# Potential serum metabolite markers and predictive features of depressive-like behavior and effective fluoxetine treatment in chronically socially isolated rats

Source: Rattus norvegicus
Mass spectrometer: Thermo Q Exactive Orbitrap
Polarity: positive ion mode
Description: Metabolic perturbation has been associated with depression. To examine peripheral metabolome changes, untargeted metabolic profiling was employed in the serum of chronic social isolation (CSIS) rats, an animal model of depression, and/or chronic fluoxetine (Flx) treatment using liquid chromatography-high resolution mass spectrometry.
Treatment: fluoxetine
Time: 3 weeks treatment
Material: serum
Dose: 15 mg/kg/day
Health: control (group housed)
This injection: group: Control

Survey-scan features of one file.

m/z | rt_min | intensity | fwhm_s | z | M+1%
104.0703 | 1.66 | 3.8e5 | 13 | - | -
189.0940 | 1.66 | 2.6e5 | 10 | - | -
232.1172 | 1.66 | 1.4e5 | 10 | - | -
161.0706 | 1.66 | 1.3e5 | 10 | - | -
122.0598 | 1.66 | 1.0e5 | 13 | - | -
171.1124 | 1.66 | 1.0e5 | 46 | - | -
151.0750 | 1.66 | 8.6e4 | 13 | - | -
299.1592 | 1.66 | 7.1e4 | 13 | - | -
195.1123 | 1.71 | 4.6e5 | 16 | - | -
283.1279 | 1.71 | 4.1e5 | 10 | - | -
151.0862 | 1.71 | 2.4e5 | 23 | - | -
299.1379 | 1.71 | 2.1e5 | 16 | - | -
135.0913 | 1.71 | 1.6e5 | 13 | - | -
83.0681 | 1.71 | 6.8e4 | 33 | - | -
82.0525 | 1.71 | 3.9e4 | 56 | - | -
133.1050 | 1.71 | 3.7e4 | 30 | - | -
202.1069 | 1.77 | 1.1e6 | 13 | - | -
184.0964 | 1.77 | 8.2e5 | 13 | - | -
432.2791 | 1.77 | 5.3e5 | 10 | - | -
96.0441 | 1.77 | 3.4e5 | 13 | - | -
187.1436 | 1.77 | 2.0e5 | 10 | - | -
102.0659 | 1.77 | 9.8e4 | 62 | - | -
178.0891 | 1.82 | 7.2e5 | 10 | - | -
114.0911 | 1.82 | 6.5e5 | 16 | - | -
60.0445 | 1.82 | 6.1e5 | 13 | - | -
83.0577 | 1.82 | 5.3e5 | 52 | - | -
205.1330 | 1.82 | 4.9e5 | 13 | - | -
269.0945 | 1.82 | 3.0e5 | 13 | - | -
135.0550 | 1.82 | 1.9e5 | 10 | - | -
285.1436 | 1.82 | 1.5e5 | 10 | - | -
133.0757 | 1.82 | 1.3e5 | 26 | - | -
125.0091 | 1.82 | 9.2e4 | 29 | - | -
145.9851 | 1.82 | 9.0e4 | 72 | - | -
67.0534 | 1.82 | 4.4e4 | 13 | - | -
100.0391 | 1.82 | 3.1e4 | 16 | - | -
146.9799 | 1.88 | 7.6e5 | 66 | - | -
104.1067 | 1.88 | 7.5e5 | 42 | - | -
255.0643 | 1.88 | 5.3e5 | 13 | - | -
476.3049 | 1.88 | 4.1e5 | 13 | - | -
166.0488 | 1.88 | 2.7e5 | 13 | - | -
61.0397 | 1.88 | 2.3e5 | 39 | - | -
243.1011 | 1.88 | 1.6e5 | 13 | - | -
182.1171 | 1.88 | 1.2e5 | 13 | - | -
121.0757 | 1.88 | 6.0e4 | 16 | - | -
130.0649 | 1.93 | 1.3e6 | 13 | - | -
64.0158 | 1.93 | 3.3e5 | 29 | - | -
475.3340 | 1.93 | 3.0e5 | 13 | - | -
83.0522 | 1.93 | 9.0e4 | 42 | - | -
143.0725 | 1.93 | 6.1e4 | 29 | - | -
162.0545 | 1.98 | 1.5e6 | 10 | - | -
468.1690 | 1.98 | 8.6e5 | 10 | 1 | 25
127.0498 | 1.98 | 4.3e5 | 10 | - | -
173.1280 | 1.98 | 2.9e5 | 10 | - | -
199.1071 | 1.98 | 1.9e5 | 20 | - | -
224.0381 | 1.98 | 1.4e5 | 23 | - | -
181.0221 | 1.98 | 5.3e4 | 23 | - | -
224.0922 | 2.04 | 1.3e6 | 26 | - | -
126.0909 | 2.04 | 1.2e6 | 13 | - | -
408.2031 | 2.04 | 1.1e6 | 13 | - | -
245.0908 | 2.04 | 7.9e5 | 19 | - | -
224.0979 | 2.04 | 5.7e5 | 32 | - | -
221.1096 | 2.04 | 5.0e5 | 16 | - | -
224.1012 | 2.04 | 4.1e5 | 32 | - | -
144.0930 | 2.04 | 3.5e5 | 26 | - | -
108.0679 | 2.04 | 3.5e5 | 138 | - | -
207.0648 | 2.04 | 2.9e5 | 26 | - | -
105.0421 | 2.04 | 2.8e5 | 101 | - | -
125.1070 | 2.04 | 2.7e5 | 10 | - | -
224.1212 | 2.04 | 2.5e5 | 26 | - | -
180.1012 | 2.04 | 2.1e5 | 19 | - | -
209.0431 | 2.04 | 2.0e5 | 16 | - | -
182.0362 | 2.04 | 1.8e5 | 26 | - | -
191.1172 | 2.04 | 1.6e5 | 13 | - | -
155.0808 | 2.04 | 1.4e5 | 19 | - | -
179.0526 | 2.04 | 1.3e5 | 19 | - | -
142.0647 | 2.04 | 1.3e5 | 16 | - | -
114.0102 | 2.04 | 1.1e5 | 26 | - | -
156.0804 | 2.04 | 8.7e4 | 26 | - | -
679.1619 | 2.04 | 8.4e4 | 16 | - | -
178.0495 | 2.04 | 6.8e4 | 23 | - | -
154.0227 | 2.04 | 6.4e4 | 19 | - | -
226.0440 | 2.04 | 5.3e4 | 26 | - | -
106.0648 | 2.04 | 4.8e4 | 29 | - | -
207.0254 | 2.04 | 4.6e4 | 22 | - | -
102.0451 | 2.04 | 4.1e4 | 26 | - | -
165.0461 | 2.09 | 1.4e6 | 29 | - | -
128.0617 | 2.09 | 1.0e6 | 26 | 1 | 12
151.0305 | 2.09 | 9.9e5 | 22 | 1 | 10
486.1775 | 2.09 | 7.9e5 | 10 | - | -
248.0829 | 2.09 | 7.3e5 | 22 | 1 | 14
129.0695 | 2.09 | 6.8e5 | 22 | - | -
141.0098 | 2.09 | 6.3e5 | 26 | 1 | 8
140.0258 | 2.09 | 6.0e5 | 26 | - | -
83.0574 | 2.09 | 5.7e5 | 23 | - | -
138.9941 | 2.09 | 5.5e5 | 26 | - | -
164.0733 | 2.09 | 5.4e5 | 10 | - | -
154.0772 | 2.09 | 4.4e5 | 26 | - | -
520.3307 | 2.09 | 4.0e5 | 10 | - | -
263.1015 | 2.09 | 3.4e5 | 19 | - | -
225.0745 | 2.09 | 3.2e5 | 22 | - | -
168.0802 | 2.09 | 3.2e5 | 22 | - | -
116.0615 | 2.09 | 2.8e5 | 19 | - | -
226.0650 | 2.09 | 2.8e5 | 22 | - | -
177.0461 | 2.09 | 2.8e5 | 29 | - | -
172.0877 | 2.09 | 2.6e5 | 22 | - | -
140.9912 | 2.09 | 2.4e5 | 22 | - | -
142.0229 | 2.09 | 2.3e5 | 26 | - | -
209.0445 | 2.09 | 2.0e5 | 19 | - | -
178.0414 | 2.09 | 1.8e5 | 22 | - | -
167.0732 | 2.09 | 1.7e5 | 16 | - | -
144.0565 | 2.09 | 1.6e5 | 16 | - | -
142.0773 | 2.09 | 1.6e5 | 29 | - | -
101.0374 | 2.09 | 1.4e5 | 22 | - | -
223.0749 | 2.09 | 1.2e5 | 22 | - | -
141.0693 | 2.09 | 1.2e5 | 23 | - | -
284.3302 | 2.09 | 1.1e5 | 65 | - | -
83.0399 | 2.09 | 1.1e5 | 42 | - | -
171.0799 | 2.09 | 9.5e4 | 23 | - | -
180.0384 | 2.09 | 7.4e4 | 26 | - | -
542.8228 | 2.09 | 7.2e4 | 36 | - | -
149.0147 | 2.09 | 6.6e4 | 26 | - | -
132.0554 | 2.09 | 6.5e4 | 82 | - | -
171.1038 | 2.09 | 6.0e4 | 13 | - | -
91.0530 | 2.09 | 5.7e4 | 23 | - | -
451.2700 | 2.09 | 5.5e4 | 29 | - | -
115.0538 | 2.15 | 6.4e5 | 22 | 1 | 11
224.0651 | 2.15 | 4.6e5 | 22 | - | -
447.1582 | 2.15 | 4.0e5 | 22 | 1 | 39
143.0852 | 2.15 | 3.6e5 | 26 | - | -
166.0489 | 2.15 | 3.2e5 | 19 | - | -
224.0586 | 2.15 | 2.8e5 | 26 | - | -
224.1044 | 2.15 | 2.8e5 | 29 | - | -
251.1020 | 2.15 | 2.5e5 | 13 | - | -
130.0773 | 2.15 | 2.2e5 | 22 | - | -
475.1812 | 2.15 | 2.1e5 | 19 | - | -
136.0614 | 2.15 | 2.0e5 | 13 | - | -
152.0258 | 2.15 | 1.9e5 | 26 | - | -
219.1736 | 2.15 | 1.8e5 | 26 | - | -
390.1487 | 2.15 | 1.7e5 | 16 | - | -
224.0553 | 2.15 | 1.5e5 | 19 | - | -
137.0143 | 2.15 | 1.4e5 | 26 | - | -
207.0396 | 2.15 | 1.3e5 | 23 | - | -
285.0971 | 2.15 | 1.2e5 | 13 | - | -
179.0697 | 2.15 | 1.2e5 | 36 | - | -
179.0255 | 2.15 | 1.2e5 | 39 | - | -
127.0533 | 2.15 | 8.4e4 | 19 | - | -
127.0070 | 2.15 | 6.0e4 | 29 | - | -
139.1188 | 2.15 | 4.8e4 | 78 | - | -
169.0357 | 2.15 | 4.8e4 | 23 | - | -
67.0416 | 2.20 | 2.9e5 | 65 | - | -
170.0807 | 2.20 | 2.7e5 | 19 | - | -
224.1145 | 2.20 | 1.1e5 | 29 | - | -
138.0095 | 2.20 | 1.0e5 | 26 | - | -
167.0384 | 2.20 | 1.0e5 | 29 | - | -
77.0375 | 2.20 | 7.1e4 | 19 | - | -
76.0391 | 2.20 | 5.9e4 | 23 | - | -
106.0524 | 2.20 | 5.9e4 | 68 | - | -
368.4238 | 2.20 | 5.7e4 | 58 | - | -
205.0409 | 2.20 | 5.4e4 | 26 | - | -
67.0534 | 2.20 | 4.9e4 | 16 | - | -
98.9992 | 2.20 | 4.6e4 | 23 | - | -
225.0808 | 2.25 | 1.3e6 | 29 | - | -
84.0572 | 2.25 | 6.7e5 | 127 | - | -
227.0777 | 2.25 | 4.4e5 | 26 | - | -
82.0479 | 2.25 | 3.1e5 | 104 | - | -
342.3354 | 2.25 | 2.5e5 | 29 | - | -
84.0441 | 2.25 | 1.4e5 | 98 | - | -
118.1224 | 2.25 | 1.2e5 | 26 | - | -
366.3350 | 2.25 | 1.2e5 | 39 | - | -
170.0960 | 2.25 | 9.2e4 | 45 | - | -
350.2680 | 2.25 | 6.7e4 | 19 | - | -
60.0445 | 2.31 | 6.1e5 | 78 | - | -
564.3573 | 2.31 | 2.0e5 | 16 | - | -
226.1432 | 2.31 | 1.8e5 | 13 | - | -
370.3667 | 2.31 | 1.1e5 | 26 | - | -
152.1067 | 2.31 | 6.4e4 | 16 | - | -
182.9848 | 2.31 | 5.8e4 | 52 | - | -
105.1101 | 2.31 | 4.9e4 | 10 | - | -
160.0965 | 2.36 | 3.3e5 | 10 | - | -
141.1019 | 2.36 | 2.0e5 | 13 | - | -
670.2454 | 2.36 | 1.4e5 | 16 | - | -
220.0882 | 2.36 | 7.6e4 | 10 | - | -
145.0966 | 2.36 | 7.4e4 | 29 | - | -
322.1308 | 2.36 | 6.9e4 | 30 | - | -
190.1070 | 2.36 | 3.9e4 | 30 | - | -
133.1050 | 2.36 | 3.0e4 | 30 | - | -
231.1334 | 2.41 | 7.0e5 | 10 | - | -
198.0757 | 2.41 | 3.8e5 | 33 | 1 | 11
454.2091 | 2.41 | 2.4e5 | 13 | - | -
134.0809 | 2.41 | 2.1e5 | 13 | - | -
206.1019 | 2.41 | 2.0e5 | 10 | - | -
269.1489 | 2.41 | 1.4e5 | 13 | - | -
125.0707 | 2.41 | 1.0e5 | 10 | - | -
209.0916 | 2.41 | 8.9e4 | 20 | - | -
172.0964 | 2.41 | 6.8e4 | 13 | - | -
248.1134 | 2.41 | 5.9e4 | 13 | - | -
122.0598 | 2.41 | 4.1e4 | 20 | - | -
278.1589 | 2.41 | 3.3e4 | 30 | - | -
515.3131 | 2.41 | 3.0e4 | 26 | - | -
255.0912 | 2.41 | 2.6e4 | 13 | - | -
121.0645 | 2.41 | 2.2e4 | 20 | - | -
253.1276 | 2.41 | 1.8e4 | 20 | - | -
217.1179 | 2.47 | 1.3e6 | 13 | - | -
116.0704 | 2.47 | 1.2e6 | 16 | 1 | 5
146.0809 | 2.47 | 8.8e5 | 13 | - | -
110.0599 | 2.47 | 8.6e5 | 13 | - | -
261.1438 | 2.47 | 6.1e5 | 16 | 1 | 13
440.1938 | 2.47 | 2.5e5 | 13 | - | -
195.0761 | 2.47 | 2.3e5 | 13 | - | -
212.1025 | 2.47 | 1.5e5 | 13 | - | -
112.0755 | 2.47 | 1.4e5 | 23 | - | -
351.0159 | 2.47 | 1.2e5 | 13 | - | -
484.2199 | 2.47 | 1.2e5 | 13 | - | -
439.2767 | 2.47 | 1.1e5 | 16 | - | -
292.0841 | 2.47 | 1.0e5 | 13 | - | -
442.1904 | 2.47 | 9.7e4 | 13 | - | -
175.1075 | 2.47 | 9.3e4 | 13 | - | -
199.1074 | 2.47 | 9.1e4 | 16 | - | -
189.1230 | 2.47 | 7.4e4 | 10 | - | -
283.1254 | 2.47 | 6.2e4 | 10 | - | -
180.0687 | 2.47 | 5.3e4 | 16 | - | -
223.1438 | 2.47 | 5.2e4 | 16 | - | -
387.1386 | 2.47 | 4.4e4 | 23 | - | -
214.1070 | 2.47 | 3.6e4 | 30 | - | -
876.5564 | 2.47 | 3.3e4 | 23 | - | -
196.0965 | 2.47 | 3.3e4 | 23 | - | -
169.0968 | 2.47 | 3.3e4 | 17 | - | -
178.0859 | 2.47 | 3.1e4 | 16 | - | -
151.0751 | 2.47 | 2.9e4 | 16 | - | -
887.5596 | 2.47 | 2.7e4 | 26 | - | -
199.1801 | 2.47 | 2.0e4 | 17 | - | -
178.1223 | 2.47 | 2.0e4 | 17 | - | -
230.2473 | 2.47 | 1.8e4 | 13 | - | -
281.1489 | 2.52 | 5.8e5 | 13 | 1 | 11
167.0733 | 2.52 | 2.1e5 | 16 | - | -
510.2686 | 2.52 | 7.8e4 | 13 | - | -
236.0582 | 2.52 | 6.8e4 | 13 | - | -
126.0547 | 2.52 | 5.6e4 | 26 | - | -
253.1539 | 2.52 | 5.2e4 | 13 | - | -
111.0550 | 2.52 | 3.9e4 | 30 | - | -
148.1118 | 2.52 | 3.8e4 | 13 | - | -
184.0966 | 2.52 | 3.7e4 | 20 | - | -
235.0892 | 2.52 | 2.8e4 | 26 | - | -
89.0425 | 2.52 | 2.4e4 | 17 | - | -
129.1020 | 2.52 | 2.2e4 | 23 | - | -
307.0739 | 2.58 | 5.8e5 | 13 | - | -
161.0918 | 2.58 | 2.4e5 | 10 | - | -
340.1568 | 2.58 | 1.5e5 | 16 | - | -
202.1070 | 2.58 | 1.3e5 | 20 | - | -
162.0758 | 2.58 | 1.1e5 | 13 | - | -
264.1435 | 2.58 | 1.0e5 | 23 | - | -
112.0504 | 2.58 | 1.0e5 | 13 | - | -
608.3838 | 2.58 | 9.1e4 | 17 | - | -
389.2610 | 2.58 | 8.8e4 | 13 | - | -
245.1126 | 2.58 | 8.7e4 | 16 | - | -
304.1570 | 2.58 | 6.3e4 | 13 | - | -
234.0790 | 2.58 | 4.3e4 | 20 | - | -
151.0962 | 2.58 | 3.9e4 | 30 | - | -
119.0602 | 2.58 | 2.9e4 | 20 | - | -
294.2266 | 2.58 | 2.3e4 | 20 | - | -
217.0966 | 2.58 | 2.0e4 | 26 | - | -
168.0765 | 2.63 | 1.9e5 | 13 | - | -
140.0703 | 2.63 | 1.6e5 | 13 | - | -
267.0968 | 2.63 | 1.3e5 | 13 | - | -
626.4610 | 2.63 | 1.2e5 | 17 | - | -
126.0660 | 2.63 | 6.0e4 | 13 | - | -
250.1278 | 2.63 | 5.5e4 | 23 | - | -
141.1132 | 2.63 | 4.2e4 | 30 | - | -
430.3751 | 2.63 | 3.4e4 | 30 | - | -
284.2213 | 2.63 | 2.6e4 | 13 | - | -
133.0758 | 2.63 | 2.4e4 | 13 | - | -
132.0475 | 2.69 | 5.9e5 | 13 | - | -
88.0391 | 2.69 | 4.9e5 | 144 | - | -
108.0475 | 2.69 | 4.4e5 | 13 | - | -
373.1335 | 2.69 | 4.2e5 | 13 | - | -
90.0370 | 2.69 | 3.8e5 | 13 | - | -
206.1018 | 2.69 | 2.8e5 | 13 | - | -
258.0788 | 2.69 | 2.5e5 | 17 | - | -
172.0398 | 2.69 | 2.1e5 | 13 | - | -
210.1484 | 2.69 | 1.9e5 | 13 | - | -
375.1301 | 2.69 | 1.6e5 | 13 | - | -
113.0343 | 2.69 | 1.2e5 | 10 | - | -
278.1226 | 2.69 | 1.1e5 | 13 | - | -
627.5331 | 2.69 | 7.9e4 | 33 | 1 | 30
601.2643 | 2.69 | 7.6e4 | 20 | - | -
188.0914 | 2.69 | 7.3e4 | 17 | - | -
212.1487 | 2.69 | 7.1e4 | 13 | - | -
226.1064 | 2.69 | 7.1e4 | 33 | - | -
237.1050 | 2.69 | 5.3e4 | 13 | - | -
215.1023 | 2.69 | 3.9e4 | 17 | - | -
375.2455 | 2.69 | 3.5e4 | 13 | - | -
93.0446 | 2.69 | 2.5e4 | 20 | - | -
336.2522 | 2.69 | 1.8e4 | 23 | - | -
129.0655 | 2.74 | 1.2e6 | 13 | - | -
127.0387 | 2.74 | 1.1e6 | 13 | - | -
144.0652 | 2.74 | 9.7e5 | 17 | 1 | 5
402.1300 | 2.74 | 9.0e5 | 13 | - | -
255.1330 | 2.74 | 5.8e5 | 10 | - | -
245.0944 | 2.74 | 4.0e5 | 13 | - | -
598.4296 | 2.74 | 3.9e5 | 13 | 1 | 32
208.0964 | 2.74 | 3.8e5 | 17 | - | -
181.0966 | 2.74 | 2.8e5 | 13 | - | -
104.0704 | 2.74 | 1.6e5 | 10 | - | -
244.1174 | 2.74 | 1.5e5 | 33 | - | -
228.1954 | 2.74 | 1.4e5 | 23 | - | -
124.0754 | 2.74 | 1.3e5 | 13 | - | -
308.2208 | 2.74 | 1.2e5 | 17 | 1 | 31
182.0807 | 2.74 | 1.0e5 | 10 | - | -
152.0702 | 2.74 | 8.5e4 | 33 | - | -
227.1019 | 2.74 | 7.9e4 | 10 | - | -
174.0758 | 2.74 | 7.4e4 | 10 | - | -
142.0859 | 2.74 | 6.6e4 | 10 | - | -
188.0701 | 2.74 | 5.7e4 | 13 | - | -
243.1332 | 2.74 | 5.3e4 | 23 | - | -
123.0803 | 2.74 | 4.7e4 | 13 | - | -
338.3407 | 2.74 | 4.6e4 | 23 | - | -
242.0751 | 2.74 | 4.0e4 | 17 | - | -
143.0813 | 2.74 | 4.0e4 | 13 | - | -
81.0470 | 2.74 | 3.9e4 | 30 | - | -
100.1118 | 2.74 | 3.6e4 | 33 | - | -
158.1172 | 2.74 | 2.4e4 | 20 | - | -
125.1071 | 2.74 | 2.3e4 | 30 | - | -
400.1143 | 2.80 | 1.2e6 | 13 | - | -
301.1746 | 2.80 | 2.0e5 | 10 | - | -
414.1296 | 2.80 | 1.9e5 | 16 | - | -
176.0913 | 2.80 | 1.8e5 | 10 | - | -
204.0863 | 2.80 | 1.7e5 | 26 | - | -
168.0650 | 2.80 | 9.7e4 | 13 | - | -
150.0544 | 2.80 | 9.5e4 | 33 | - | -
377.2245 | 2.80 | 4.6e4 | 13 | - | -
83.0582 | 2.85 | 5.6e5 | 23 | - | -
166.0487 | 2.85 | 5.2e5 | 16 | - | -
195.1123 | 2.85 | 2.9e5 | 13 | - | -
83.0636 | 2.85 | 2.3e5 | 36 | - | -
83.0558 | 2.85 | 1.4e5 | 23 | - | -
466.3150 | 2.91 | 6.1e5 | 13 | - | -
483.3416 | 2.91 | 4.5e5 | 13 | - | -
170.1171 | 2.91 | 1.8e5 | 16 | - | -
751.2016 | 2.96 | 1.3e6 | 13 | - | -
217.1175 | 2.96 | 9.1e5 | 16 | - | -
130.0496 | 2.96 | 8.0e5 | 16 | - | -
454.2091 | 3.02 | 1.6e6 | 16 | - | -
238.1258 | 3.02 | 1.6e6 | 32 | - | -
239.1144 | 3.02 | 1.2e6 | 13 | - | -
317.0611 | 3.02 | 7.2e5 | 13 | - | -
456.2058 | 3.02 | 7.1e5 | 10 | - | -
238.2019 | 3.02 | 5.0e5 | 32 | - | -
326.3768 | 3.07 | 1.3e6 | 10 | - | -
238.1435 | 3.07 | 8.4e5 | 23 | - | -
172.0877 | 3.07 | 4.2e5 | 29 | - | -
84.0806 | 3.07 | 4.1e5 | 124 | - | -
144.0565 | 3.07 | 3.8e5 | 23 | - | -
120.0653 | 3.07 | 2.9e5 | 13 | - | -
238.0615 | 3.13 | 1.6e6 | 23 | - | -
475.1900 | 3.13 | 1.3e6 | 16 | 1 | 26
238.0558 | 3.13 | 1.3e6 | 19 | - | -
238.1327 | 3.13 | 1.2e6 | 26 | - | -
240.0761 | 3.13 | 7.3e5 | 32 | - | -
142.0229 | 3.13 | 6.1e5 | 19 | - | -
237.0910 | 3.13 | 5.4e5 | 29 | - | -
182.0364 | 3.13 | 4.4e5 | 26 | - | -
137.0137 | 3.13 | 3.7e5 | 19 | - | -
185.1198 | 3.13 | 3.7e5 | 29 | - | -
91.9501 | 3.13 | 3.5e5 | 26 | - | -
140.9913 | 3.13 | 3.2e5 | 26 | - | -
250.0795 | 3.13 | 3.0e5 | 29 | - | -
67.0540 | 3.13 | 2.1e5 | 29 | - | -
238.1385 | 3.18 | 1.6e6 | 23 | - | -
141.0099 | 3.18 | 1.6e6 | 26 | - | -
130.0774 | 3.18 | 6.3e5 | 23 | - | -
240.1368 | 3.18 | 6.3e5 | 16 | - | -
152.0616 | 3.18 | 4.1e5 | 26 | - | -
154.0729 | 3.18 | 4.0e5 | 22 | - | -
240.1941 | 3.18 | 3.9e5 | 26 | - | -
67.0535 | 3.18 | 3.5e5 | 16 | - | -
60.2738 | 3.18 | 3.1e5 | 26 | - | -
91.0530 | 3.18 | 2.8e5 | 29 | - | -
141.0694 | 3.18 | 2.7e5 | 26 | - | -
127.0533 | 3.18 | 2.3e5 | 29 | - | -
144.0885 | 3.18 | 2.2e5 | 26 | - | -
179.0431 | 3.18 | 2.1e5 | 32 | - | -
641.2182 | 3.18 | 2.1e5 | 29 | - | -
191.0616 | 3.18 | 1.8e5 | 26 | - | -
129.0696 | 3.23 | 1.7e6 | 26 | - | -
153.0695 | 3.23 | 1.6e6 | 26 | - | -
140.0259 | 3.23 | 1.5e6 | 26 | - | -
116.0611 | 3.23 | 1.3e6 | 26 | - | -
154.0773 | 3.23 | 1.2e6 | 26 | 1 | 15
168.0806 | 3.23 | 1.1e6 | 26 | 1 | 22
138.9943 | 3.23 | 1.1e6 | 22 | - | -
177.0462 | 3.23 | 9.6e5 | 19 | - | -
143.0852 | 3.23 | 8.2e5 | 26 | - | -
144.0931 | 3.23 | 7.0e5 | 26 | - | -
118.0648 | 3.23 | 6.9e5 | 26 | - | -
248.0833 | 3.23 | 6.0e5 | 29 | - | -
143.0070 | 3.23 | 5.8e5 | 26 | - | -
149.0146 | 3.23 | 5.8e5 | 26 | - | -
101.0374 | 3.23 | 4.6e5 | 23 | - | -
142.0775 | 3.23 | 3.1e5 | 26 | - | -
192.0567 | 3.23 | 3.0e5 | 23 | - | -
